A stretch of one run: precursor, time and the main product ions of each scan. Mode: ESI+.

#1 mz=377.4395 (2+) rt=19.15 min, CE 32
vs, over 60%:
349.4073
s, 25 to 60%:
340.4004	349.9085
m, 5 to 25%:
278.9419	296.9532	316.9586	321.3806	321.8805	328.3997	328.9003	331.8971	340.9032	347.4116	348.9125	356.4162	356.9161	358.4145	358.9187

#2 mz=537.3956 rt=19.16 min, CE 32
vs, over 60%:
537.3959
w, up to 5%:
59.7064	59.7141	80.9476	369.2084

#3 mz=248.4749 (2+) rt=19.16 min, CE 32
vs, over 60%:
188.0229	227.4515
s, 25 to 60%:
146.9738	147.9905	159.0660	186.0064	220.4434	227.9537	229.4487	234.0311	236.4560	289.9180
m, 5 to 25%:
96.9374	99.0442	115.0756	189.0061	220.9448	233.1546

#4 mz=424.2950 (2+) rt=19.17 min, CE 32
vs, over 60%:
184.0734
s, 25 to 60%:
399.2784	399.7767
m, 5 to 25%:
86.0962	124.9999	259.0028	279.1358	279.6375	280.1449	286.1444	293.1507	398.7766	408.7884	415.7864
w, up to 5%:
80.9478	236.2371	256.0042	408.2774

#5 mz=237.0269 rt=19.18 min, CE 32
vs, over 60%:
108.9593
s, 25 to 60%:
106.9438	223.0638
m, 5 to 25%:
71.0492	73.0470	76.9331	93.9361	94.9436	120.9602	126.9692	148.9730	150.9904	160.9767	191.0194	205.0040	207.0665	209.0338	222.9535

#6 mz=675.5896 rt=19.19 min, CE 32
vs, over 60%:
675.5919
w, up to 5%:
57.9020	66.9236	75.0602	75.0705	80.9477	168.8837	307.2617	369.3409	469.5610

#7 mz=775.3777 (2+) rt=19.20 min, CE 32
vs, over 60%:
184.0739	439.9179	598.8896
s, 25 to 60%:
120.9667	164.0088	599.8958	731.5009	757.8505
m, 5 to 25%:
113.1075	440.9217	584.9058	600.8893	633.5240	732.5104	743.9034	758.8626	759.8700	918.8370

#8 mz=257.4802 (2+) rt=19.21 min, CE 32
vs, over 60%:
180.9616	196.9563	210.9722
s, 25 to 60%:
80.9482	125.0266	194.9764	202.8848	217.8821	218.8801	224.9874
m, 5 to 25%:
166.9466	199.8733	214.9674	219.8831	220.8876	227.4528	228.9841	242.9991

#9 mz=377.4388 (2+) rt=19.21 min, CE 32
vs, over 60%:
349.4087
s, 25 to 60%:
340.4018	349.9075	356.4169	358.4096
m, 5 to 25%:
202.8742	218.8675	278.9438	296.9538	316.9613	321.3778	328.3976	331.3986	340.9039	347.4117	348.9107	356.9171	358.9138

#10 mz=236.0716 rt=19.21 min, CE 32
vs, over 60%:
107.9617	174.0062
s, 25 to 60%:
125.9718	176.0224
m, 5 to 25%:
51.9401	83.9300	90.9767	104.9484	105.0335	106.9637	108.9592	127.9682	130.9432	175.9975	193.9985	207.9682	208.0461	221.9550

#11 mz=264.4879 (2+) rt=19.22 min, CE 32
vs, over 60%:
227.4516
s, 25 to 60%:
227.9520	234.4593	236.4570
m, 5 to 25%:
74.9377	96.9378	128.9639	146.9745	218.4448	218.9518	220.4440	220.9444	229.4501	234.9604	236.9564	243.4646	243.9639	289.9187

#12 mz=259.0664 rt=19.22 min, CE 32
vs, over 60%:
215.0403	245.0507
s, 25 to 60%:
185.0296	218.8689
m, 5 to 25%:
51.9404	67.9349	167.0198	197.0294	201.0255	201.8667	212.9711	219.8758	220.8816	227.0482	231.0351
w, up to 5%:
170.1168	202.8740	203.8830

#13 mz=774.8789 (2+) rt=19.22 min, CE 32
vs, over 60%:
184.0737	598.8906	599.8947
s, 25 to 60%:
439.9153	584.9097	731.4927	757.8712	758.8599	917.8328
m, 5 to 25%:
164.0087	405.8724	440.9139	585.9121	596.8943	600.8951	612.8946	759.8738	916.8334

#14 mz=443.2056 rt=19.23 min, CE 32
vs, over 60%:
443.2043
m, 5 to 25%:
90.9767	142.9387
w, up to 5%:
76.0123	80.9483	158.9654	203.8832	363.2393	439.0121

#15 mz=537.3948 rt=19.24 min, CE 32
vs, over 60%:
537.3958
m, 5 to 25%:
80.9477	82.9446	282.2758

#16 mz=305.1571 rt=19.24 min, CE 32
vs, over 60%:
218.8681	220.8839	305.1577
s, 25 to 60%:
202.8734
m, 5 to 25%:
51.9403	67.9351	84.9379	201.8656	203.8796	216.8894	217.8576	219.8751	221.8844	230.8666	234.8997	242.9054	276.8515	290.9622

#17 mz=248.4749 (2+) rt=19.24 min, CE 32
vs, over 60%:
188.0220	227.4514
s, 25 to 60%:
146.9741	147.9905	159.0647	220.4440	227.9516	229.4488	234.0307	236.4568	289.9178
m, 5 to 25%:
96.9374	128.9641	186.0065	189.0077	193.9961	217.0094	233.1519

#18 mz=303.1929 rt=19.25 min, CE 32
vs, over 60%:
218.8893	244.8887	274.9102
s, 25 to 60%:
200.8786	216.8746	217.8834	230.8764	232.8929	256.8969	257.8380	274.8532	275.8478
m, 5 to 25%:
80.9480	199.8736	201.8836	226.8827	256.8434	288.9699

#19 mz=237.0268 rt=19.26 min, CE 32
vs, over 60%:
108.9593
s, 25 to 60%:
106.9437	223.0637
m, 5 to 25%:
71.0494	73.0467	76.9333	93.9363	94.9438	120.9593	122.9746	126.9698	148.9723	150.9906	191.0190	205.0046	207.0665	209.0339	222.9530

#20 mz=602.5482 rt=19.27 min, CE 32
vs, over 60%:
602.5491
m, 5 to 25%:
252.2669
w, up to 5%:
66.9451	66.9538	80.9480	100.9883	302.8060

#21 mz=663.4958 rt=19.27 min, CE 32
vs, over 60%:
495.2663	663.4915
s, 25 to 60%:
327.0780	383.1410	439.2032	551.3289	607.3916
m, 5 to 25%:
57.0702
w, up to 5%:
55.0260	55.0315	136.0624	251.0501	313.2765	327.1650	351.2273	495.0959	607.1716

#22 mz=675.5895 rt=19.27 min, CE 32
vs, over 60%:
307.2598
s, 25 to 60%:
80.9477	184.0757	302.7946

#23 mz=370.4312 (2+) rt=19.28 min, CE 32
vs, over 60%:
304.9412	311.2953	322.9514
s, 25 to 60%:
202.8741	218.8676	310.9330	324.9470
m, 5 to 25%:
80.9478	90.9767	220.8845	286.9346	292.9225	328.9396	335.3910	336.9683	342.4048	342.8824	349.4096

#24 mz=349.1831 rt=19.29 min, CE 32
vs, over 60%:
349.1830
m, 5 to 25%:
200.8796	216.8736	218.8898	272.9828	302.9462	320.9586
w, up to 5%:
64.9774	67.9354	80.9482	82.9439	90.9767	139.0134	199.8715	214.8950	217.8829	268.9907	338.9721

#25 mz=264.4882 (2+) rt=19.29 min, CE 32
vs, over 60%:
227.4518
s, 25 to 60%:
227.9521	234.4594	236.4569
m, 5 to 25%:
74.9375	96.9378	128.9641	146.9746	208.8831	218.4467	220.4442	220.9435	229.4486	234.9597	236.9576	241.8616	243.4648	289.9185

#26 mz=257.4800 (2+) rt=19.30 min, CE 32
vs, over 60%:
180.9610	196.9557	210.9720
s, 25 to 60%:
125.0266	194.9770	202.8858	217.8818	218.8827	224.9876
m, 5 to 25%:
80.9476	166.9450	182.9415	197.9572	203.8820	214.9648	219.8789	227.4504	242.9983

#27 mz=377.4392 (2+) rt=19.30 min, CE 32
vs, over 60%:
349.4084
s, 25 to 60%:
340.4021	349.9077
m, 5 to 25%:
80.9476	202.8739	278.9421	296.9544	316.9607	321.3792	328.4004	328.9035	340.9041	347.4066	348.9097	356.4156	356.9156	358.4143	358.9152

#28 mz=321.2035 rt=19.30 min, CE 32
vs, over 60%:
206.8891	222.8831	306.9412
s, 25 to 60%:
188.8781	204.8723	220.8722
m, 5 to 25%:
70.9423	72.9372	80.9484	84.9380	163.0065	202.8749	203.8713	205.8816	218.8908	221.8824	288.9341	307.9465

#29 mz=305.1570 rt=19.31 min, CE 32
vs, over 60%:
218.8682	220.8839	305.1580
s, 25 to 60%:
202.8733
m, 5 to 25%:
51.9403	67.9350	84.9378	201.8656	203.8795	216.8899	217.8573	219.8754	221.8853	230.8665	234.9000	242.9061	276.8483	290.9626

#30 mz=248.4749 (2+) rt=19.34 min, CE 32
vs, over 60%:
227.4510
s, 25 to 60%:
146.9740	147.9910	159.0658	188.0215	220.4438	227.9513	236.4577
m, 5 to 25%:
99.0450	186.0076	189.0075	217.0116	229.4482	233.1552	234.0279	234.4590	236.9558	289.9183

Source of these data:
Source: Homo sapiens
Mass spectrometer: Thermo Q Exactive HF-X Orbitrap
Clinical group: low semen quality
Material: seminal plasma
Birth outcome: Not-live birth
Sample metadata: chromatography: Reversed phase; Acquity UPLC HSS T3 C18 (100 x 2.1mm, 1.8um); seminal quality: LSQ
Study: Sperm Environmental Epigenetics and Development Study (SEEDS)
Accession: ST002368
